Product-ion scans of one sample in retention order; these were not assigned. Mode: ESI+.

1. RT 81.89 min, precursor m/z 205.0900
Large: 149.021 163.213 164.016 187.237. Medium: 95.124 133.109 139.016 145.117 161.121 177.141.

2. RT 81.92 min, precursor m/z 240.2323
Large: 100.071 181.120. Medium: 141.090 164.139 180.109 222.253 223.164. Small: 123.151 155.082 169.171 182.066 198.227.

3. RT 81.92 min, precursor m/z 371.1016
Large: 285.009 355.069. Medium: 133.085 240.055 266.999 352.394. Small: 106.889 149.044 181.081 212.151 219.761 254.071 261.917 263.195 268.979 299.061 353.235 353.395.

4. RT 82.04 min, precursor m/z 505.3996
Large: 487.502. Medium: 281.140 283.114 417.150 445.450 447.449 461.437 469.492 488.421 496.922. Small: 266.323 282.045 285.306 291.235 411.303 415.407 420.946 427.201 429.441 459.477 463.565 473.572.

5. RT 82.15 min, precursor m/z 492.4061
Large: 447.417 474.419 475.408. Medium: 343.272 392.809 400.045 403.262 404.212 406.968 418.298 432.199 433.232 434.462 448.514 456.328 457.291 476.307. Small: 269.161 325.308 353.331 450.677 483.256.

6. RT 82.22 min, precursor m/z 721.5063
Large: 661.588 686.879 702.939 703.724 704.766. Medium: 184.134 559.275 579.966 580.636 595.571 627.565 634.840 636.530 659.090 660.731 663.004 663.803 664.596 679.579 685.689 691.843 705.726.

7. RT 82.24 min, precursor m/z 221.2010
Large: 165.167 203.172. Medium: 161.991 163.130 179.101 180.160 193.145. Small: 104.121 109.120 122.104 147.191 149.179 161.046 177.187 204.254.

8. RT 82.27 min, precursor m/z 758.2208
Large: 184.073 299.061 359.028. Medium: 149.044 167.055 221.084 225.042 239.094 281.050 285.009 341.017 344.975 355.069 415.035 429.088. Small: 326.964 475.000.

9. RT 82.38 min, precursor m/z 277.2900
Large: 132.092 146.129. Medium: 259.261. Small: 203.005 235.213 260.199.

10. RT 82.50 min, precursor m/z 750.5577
Large: 690.629 732.476. Medium: 181.093 361.315 387.148 390.426 392.389 435.233 600.562 605.561 618.445 626.874 634.604 662.590 665.555 674.284 676.752 691.461 692.768 714.752 733.405 734.048.

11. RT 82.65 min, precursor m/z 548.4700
Large: 122.040 133.086 204.082 209.150 271.717 271.896 452.728 474.096 481.229.

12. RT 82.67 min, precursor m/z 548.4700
Large: 475.477 530.453 531.414. Medium: 471.364 474.447 488.475 489.443 490.274 512.959 540.277. Small: 305.259 387.375 395.312 417.253 447.264 462.440 478.792 485.146 486.442 504.724 532.237 539.159.

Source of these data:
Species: Homo sapiens
Acquired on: LTQ Orbitrap Velos
Study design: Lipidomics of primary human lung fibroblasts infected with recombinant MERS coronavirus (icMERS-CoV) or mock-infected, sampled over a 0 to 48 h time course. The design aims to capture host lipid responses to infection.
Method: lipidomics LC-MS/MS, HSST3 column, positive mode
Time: 0 h
Treatment: icMERS-CoV infection
Material: primary lung fibroblasts
Project: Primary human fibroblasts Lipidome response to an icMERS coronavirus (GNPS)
